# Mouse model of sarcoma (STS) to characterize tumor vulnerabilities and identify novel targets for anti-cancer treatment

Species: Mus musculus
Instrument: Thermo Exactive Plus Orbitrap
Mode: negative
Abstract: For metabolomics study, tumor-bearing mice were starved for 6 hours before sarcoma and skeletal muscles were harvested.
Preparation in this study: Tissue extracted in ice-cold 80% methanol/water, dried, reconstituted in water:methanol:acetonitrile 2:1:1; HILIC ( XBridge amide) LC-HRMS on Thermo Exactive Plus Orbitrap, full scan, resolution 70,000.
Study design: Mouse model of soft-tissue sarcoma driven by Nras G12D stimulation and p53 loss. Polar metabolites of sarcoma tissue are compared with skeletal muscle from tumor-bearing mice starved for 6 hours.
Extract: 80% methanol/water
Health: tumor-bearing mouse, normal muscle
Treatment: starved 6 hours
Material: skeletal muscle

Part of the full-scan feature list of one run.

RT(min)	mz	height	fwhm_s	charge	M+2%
7.83	357.000	3.6e7	9	1	3
7.83	402.995	1.5e6	6	1	-
7.83	454.976	1.3e6	8	1	-
7.83	922.136	1.2e6	6	1	-
7.83	518.104	1.2e6	6	1	-
7.83	420.128	1.2e6	6	-	-
7.83	781.196	6.2e5	5	-	-
7.83	879.174	3.9e5	5	-	-
7.83	551.196	3.5e5	5	-	-
7.85	259.022	3.5e8	8	1	2
7.85	519.052	8.2e7	6	1	4
7.85	199.001	7.1e6	7	1	1
7.85	607.070	2.4e6	9	1	5
7.85	338.989	1.7e6	7	1	-
7.85	650.124	1.7e6	5	1	-
7.85	680.161	1.1e6	5	1	-
7.85	442.017	9.8e5	9	1	-
7.85	748.104	8.2e5	6	1	-
7.85	686.055	8.2e5	6	1	-
7.85	241.012	7.9e5	10	-	-
7.85	617.032	7.0e5	5	-	-
7.85	910.156	7.0e5	5	-	-
7.85	606.086	6.9e5	6	-	-
7.85	429.021	5.7e5	9	-	-
7.85	333.060	4.1e5	5	-	-
7.85	431.037	3.9e5	8	-	-
7.85	415.005	3.7e5	6	-	-
7.87	118.051	3.6e6	9	1	-
7.87	779.087	1.3e6	5	1	-
7.87	378.982	7.6e5	9	1	-
7.87	445.053	7.4e5	6	1	-
7.87	541.034	7.1e5	6	1	-
7.87	223.001	6.1e5	10	-	-
7.87	384.037	5.6e5	7	-	-
7.89	337.083	6.4e6	6	1	5
7.89	305.069	3.8e6	6	2	-
7.89	611.147	2.7e6	6	1	9
7.89	597.113	1.2e6	5	1	-
7.89	189.052	5.4e5	6	-	-
7.89	173.009	3.7e5	10	-	-
7.91	191.020	2.1e7	10	1	1
7.91	111.009	2.2e6	9	1	-
7.91	287.162	5.5e5	6	1	-
7.91	174.947	5.0e5	42	-	-
7.91	393.491	3.5e5	5	-	-
7.93	505.988	1.1e6	8	1	-
7.93	263.475	1.0e6	7	2	-
7.93	196.074	7.9e5	10	1	-
7.93	346.120	3.6e5	6	-	-
7.93	222.135	3.4e5	10	-	-
7.95	516.125	7.1e5	6	1	-
7.95	336.510	4.4e5	6	2	-
7.97	145.062	1.5e8	7	1	1
7.97	127.051	1.5e7	7	1	1
7.97	128.035	8.4e6	7	1	1
7.97	316.117	6.4e6	5	1	2
7.97	402.165	5.3e6	5	1	2
7.97	243.039	4.2e6	7	1	2
7.97	242.080	3.6e6	6	1	-
7.97	354.073	2.9e6	5	1	2
7.97	313.113	1.9e6	6	1	-
7.97	146.059	1.3e6	7	1	-
7.97	125.036	1.3e6	7	1	-
7.97	265.021	1.1e6	7	1	-
7.97	150.078	1.1e6	7	-	-
7.97	227.065	6.9e5	8	1	-
7.97	107.025	5.3e5	6	-	-
7.97	289.116	5.0e5	6	-	-
7.97	291.131	5.0e5	5	-	-
7.97	109.041	4.0e5	7	-	-
7.97	394.231	3.7e5	5	1	-
7.98	104.035	3.1e6	3	1	1
7.98	361.139	4.2e5	6	1	-
8.00	118.051	6.0e5	7	-	-
8.00	167.044	5.1e5	9	1	-
8.02	214.049	9.1e6	6	1	1
8.02	104.035	4.2e6	8	1	1
8.04	140.012	2.1e6	12	-	-
8.04	387.118	4.9e5	8	1	-
8.04	113.036	4.6e5	8	-	-
8.06	131.083	2.1e7	6	1	-
8.06	174.088	1.2e7	7	1	1
8.06	272.065	1.4e6	7	1	-
8.06	425.081	1.0e6	7	1	-
8.08	218.140	1.3e6	6	1	-
8.08	343.125	8.2e5	6	1	-
8.08	144.103	7.7e5	6	1	-
8.10	255.075	7.4e5	11	1	-
8.10	341.110	4.7e5	7	1	-
8.12	439.086	4.8e5	9	1	-
8.19	179.056	3.9e7	6	1	1
8.19	239.077	1.3e7	6	1	2
8.19	161.046	3.4e6	6	1	1
8.19	277.033	1.5e6	6	1	-
8.19	184.986	6.7e5	6	1	-
8.19	216.099	6.5e5	5	1	-
8.19	125.024	4.8e5	6	-	-
8.19	261.059	4.4e5	6	1	-
8.19	359.120	4.1e5	5	-	-
8.21	154.062	4.1e6	18	1	1
8.25	268.086	2.1e6	6	1	4
8.25	168.043	6.0e5	14	1	-
8.25	242.080	5.5e5	14	1	-
8.36	247.081	1.1e6	6	1	-
8.36	345.059	4.5e5	6	-	-
8.37	225.099	1.2e8	6	1	-
8.37	451.206	2.2e6	5	1	4
8.37	323.077	1.1e6	6	1	-
8.37	112.052	8.2e5	34	-	-
8.37	307.103	6.7e5	6	1	-
8.37	110.072	5.8e5	7	-	-
8.37	473.188	3.6e5	5	1	-
8.39	465.222	5.4e6	6	1	4
8.39	226.097	1.7e6	6	-	-
8.39	487.204	1.4e6	5	1	-
8.39	181.110	1.0e6	6	1	-
8.41	239.115	2.2e8	7	1	1
8.41	479.237	1.6e7	6	1	3
8.41	337.092	4.5e6	8	1	2
8.41	168.078	3.2e6	8	1	-
8.41	240.112	2.8e6	6	-	-
8.41	321.118	1.6e6	8	1	-
8.41	501.219	1.5e6	6	1	4
8.41	195.125	1.0e6	8	1	-
8.43	166.099	5.9e5	7	1	-
8.43	274.177	5.7e5	6	1	-
8.45	743.287	1.6e6	6	1	10
8.45	563.184	1.1e6	6	1	6
8.45	261.097	7.3e5	8	1	-
8.45	232.071	5.5e5	9	1	-
8.45	359.074	4.8e5	9	1	-
8.45	601.139	3.9e5	6	1	-
8.47	503.162	1.5e6	6	1	4
8.47	341.109	7.6e5	6	1	-
8.47	161.046	5.5e5	6	1	-
8.55	203.104	2.2e6	7	1	1
8.67	665.217	2.7e6	7	1	8
8.84	174.993	5.0e5	28	-	-
8.88	236.861	8.7e5	5	-	-
8.88	114.980	7.8e5	4	-	-
8.88	278.929	3.9e5	6	-	-
8.91	350.870	8.0e5	5	-	-
8.91	252.893	6.5e5	5	-	-
8.91	194.947	6.2e5	24	-	-
8.91	448.847	5.2e5	5	-	-
8.91	192.958	4.7e5	6	-	-
8.93	330.880	8.0e5	24	1	-
8.94	310.935	4.3e6	21	-	-
8.94	428.857	5.0e5	21	-	-
8.98	156.982	4.2e5	17	-	-
9.00	532.925	4.4e5	15	1	31
9.00	534.883	4.0e5	13	1	40
9.00	630.905	3.8e5	12	-	-
9.00	736.802	3.5e5	13	1	30
9.02	156.991	1.3e8	17	1	8
9.02	352.945	3.8e7	13	1	21
9.02	450.922	2.9e7	13	1	29
9.02	254.968	1.6e7	14	1	14
9.02	548.898	1.5e7	12	1	36
9.02	646.878	9.8e6	10	1	44
9.02	408.912	6.2e6	19	1	29
9.02	744.856	4.5e6	9	1	52
9.02	506.888	4.2e6	17	1	37
9.02	686.815	3.3e6	16	1	51
9.02	784.793	2.4e6	14	1	60
9.02	842.836	2.3e6	9	1	60
9.02	882.770	1.8e6	13	1	76
9.02	980.748	1.3e6	12	1	84
9.02	604.866	1.3e6	16	1	67
9.02	940.814	1.2e6	9	1	65
9.02	454.919	8.4e5	13	1	-
9.02	338.930	7.7e5	16	1	24
9.02	650.876	7.5e5	9	1	10
9.02	552.896	7.5e5	12	1	11
9.02	434.948	7.4e5	16	-	-
9.02	436.907	7.2e5	15	1	33
9.02	550.877	6.4e5	19	-	-
9.02	356.941	5.8e5	13	1	-
9.02	748.856	5.5e5	9	1	14
9.02	735.803	4.0e5	10	-	-
9.02	632.863	3.8e5	12	-	-
9.02	846.834	3.8e5	9	1	-
9.02	690.814	3.8e5	14	1	-
9.02	886.767	3.7e5	12	1	16
9.04	142.975	1.5e6	21	1	-
9.06	156.998	1.0e6	16	-	-
9.08	156.996	5.9e5	15	-	-
9.10	588.835	2.5e6	19	1	44
9.10	312.933	9.4e5	21	1	-
9.10	742.781	3.8e5	19	-	-
9.12	452.902	5.8e5	20	-	-
9.12	648.856	3.8e5	7	-	-
9.14	158.970	1.5e6	22	1	-
9.16	490.857	2.0e6	21	1	36
9.16	114.980	1.3e6	22	-	-
9.16	212.957	8.1e5	22	1	16
9.16	644.803	4.6e5	21	1	-
9.18	294.903	3.4e6	11	1	21
9.18	392.880	3.1e6	14	1	27
9.18	546.823	3.8e5	12	1	60
9.20	350.870	8.3e5	8	1	28
9.20	448.847	5.3e5	10	1	45
9.22	252.893	6.7e5	8	1	20
9.22	192.958	4.4e5	10	-	-
9.24	236.861	4.9e5	7	-	-
9.26	278.929	1.5e6	6	1	14
9.26	154.062	1.5e6	11	1	-
9.26	376.907	1.0e6	5	-	-
9.26	392.938	9.0e5	5	1	21
9.26	474.884	4.5e5	5	-	-
9.26	236.919	4.2e5	5	-	-
9.26	334.896	4.0e5	5	-	-
9.26	490.915	3.8e5	5	1	32
9.28	238.994	1.7e6	7	1	7
9.28	336.971	1.3e6	6	1	15
9.28	376.964	1.1e6	6	1	14
9.28	360.933	1.0e6	5	-	-
9.28	294.961	7.2e5	6	-	-
9.28	220.945	5.6e5	5	-	-
9.28	196.983	5.4e5	6	-	-
9.28	318.922	4.2e5	5	-	-
9.28	458.910	4.1e5	5	-	-
9.28	474.941	4.0e5	5	-	-
9.30	262.955	2.0e6	6	1	7
9.30	344.959	1.7e6	15	1	6
9.30	278.987	1.2e6	7	1	-
9.30	418.975	1.2e6	6	1	15
9.30	458.967	6.7e5	6	-	-
9.30	524.938	6.1e5	6	1	-
9.30	442.936	5.9e5	5	-	-
9.30	302.948	5.1e5	6	-	-
9.30	298.932	3.5e5	6	-	-
9.32	403.001	5.1e6	8	1	7
9.32	320.997	4.5e6	9	1	6
9.32	360.990	2.5e6	11	1	8
9.32	442.993	1.8e6	9	1	11
9.32	426.962	1.6e6	12	1	6
9.32	508.964	1.4e6	11	1	6
9.32	500.977	8.2e5	6	1	14
9.32	582.981	6.5e5	6	1	17
9.32	606.942	5.9e5	6	1	11
9.32	178.973	5.6e5	22	-	-
9.32	384.951	4.6e5	17	-	-
9.32	466.954	4.4e5	14	-	-
9.32	664.986	4.3e5	7	1	-
9.34	141.017	1.4e8	13	1	1
9.34	181.009	4.0e6	17	1	-
9.34	485.003	3.1e6	9	1	7
9.34	127.001	2.0e6	14	1	-
9.34	567.007	2.0e6	7	1	9
9.34	590.968	1.3e6	11	1	8
9.34	649.012	1.2e6	7	1	11
9.34	291.008	8.8e5	11	1	-
9.34	524.996	8.0e5	11	1	17
9.34	672.973	7.4e5	8	1	9
9.34	731.016	5.8e5	7	1	14
9.34	754.979	5.7e5	8	1	11
9.34	630.962	4.8e5	12	1	23
9.34	548.957	4.8e5	13	-	-
9.34	209.004	4.5e5	12	-	-
9.34	712.967	3.7e5	9	1	23
9.35	305.023	2.8e7	9	1	2
9.35	223.020	1.9e7	12	1	1
9.35	387.027	1.9e7	8	1	2
9.35	469.030	8.7e6	8	1	3
9.35	345.016	7.9e6	11	1	6
9.35	263.013	4.2e6	13	1	4
9.35	551.032	4.0e6	8	1	4
9.35	427.019	3.5e6	11	1	6
9.35	574.995	1.9e6	9	1	4
9.35	633.038	1.8e6	8	1	5
9.35	509.022	1.6e6	9	1	13
9.35	715.042	1.0e6	6	1	6
9.35	373.011	8.3e5	9	1	-
9.35	282.958	8.0e5	14	1	-
9.35	739.003	6.8e5	7	1	-
9.35	364.961	4.6e5	12	-	-
9.35	455.014	4.5e5	9	1	-
9.35	591.026	4.3e5	8	1	38
9.37	410.988	3.9e6	11	1	3
9.37	492.991	2.4e6	11	1	3
9.37	656.999	1.1e6	8	1	-
9.37	614.989	7.2e5	11	1	10
9.37	696.992	3.7e5	8	1	15
9.37	680.962	3.7e5	9	1	-
9.37	821.007	3.5e5	7	1	-
9.39	532.983	8.1e5	11	1	12
9.39	450.980	8.0e5	12	1	16
9.39	598.956	3.7e5	12	1	-
9.41	328.985	3.7e6	13	1	2
9.41	141.024	3.7e5	13	1	-
9.43	246.981	4.7e6	17	-	-
9.43	368.977	1.1e6	13	1	-
9.45	286.974	1.2e6	15	1	11
9.49	204.971	1.2e6	15	1	5
9.51	176.984	7.0e5	25	1	5
9.51	270.943	3.7e5	12	-	-
9.53	154.062	1.4e6	30	-	-
9.53	220.945	3.7e5	13	-	-
9.60	156.991	1.9e6	7	-	-
9.67	110.072	3.8e5	22	1	-
9.79	134.047	6.3e5	44	1	-
10.47	216.135	3.6e5	14	1	-
10.63	145.098	1.3e7	16	1	-
10.63	133.014	3.4e5	28	1	-
10.70	131.083	2.0e6	17	1	-
10.72	173.104	4.8e6	20	1	-
